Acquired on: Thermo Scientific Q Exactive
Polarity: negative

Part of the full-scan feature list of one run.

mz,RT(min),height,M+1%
344.958,17.63,9.3e5,9
392.938,17.63,8.0e5,-
154.947,17.63,7.8e5,-
474.941,17.63,6.5e5,-
540.912,17.63,5.4e5,-
116.928,17.63,5.2e5,-
302.948,17.63,4.3e5,-
99.006,17.64,1.9e7,-
352.946,17.64,2.5e6,7
260.976,17.65,2.0e6,4
310.935,17.65,1.4e6,-
262.955,17.65,9.5e5,8
126.905,17.65,5.7e5,-
304.940,17.65,4.7e5,-
204.970,17.66,7.3e6,3
270.942,17.66,2.4e6,5
100.986,17.66,6.0e5,-
244.963,17.66,5.9e5,-
376.907,17.66,4.4e5,-
140.963,17.67,5.3e6,-
258.987,17.67,4.8e5,7
141.071,17.68,2.8e6,4
200.955,17.68,6.8e5,-
126.905,17.68,6.7e5,-
83.025,17.68,4.9e5,-
240.947,17.68,4.4e5,-
140.964,17.69,4.3e6,-
162.960,17.69,2.1e6,2
188.939,17.69,8.8e5,-
141.071,17.70,2.7e6,4
176.984,17.70,1.9e6,3
228.932,17.70,1.2e6,-
178.973,17.71,4.9e6,-
141.070,17.82,1.4e6,-
141.070,17.91,9.2e5,-
140.964,17.93,8.6e5,-
146.966,17.97,2.2e6,-
140.963,18.01,6.5e5,-
227.101,18.09,1.8e6,9
154.062,18.10,1.7e6,7
195.086,18.11,4.7e5,-
145.098,18.12,2.1e7,7
141.070,18.12,4.7e5,5
255.107,18.14,9.6e5,7
173.104,18.16,1.2e7,7
131.083,18.16,3.8e6,-
76.970,18.20,4.6e5,-
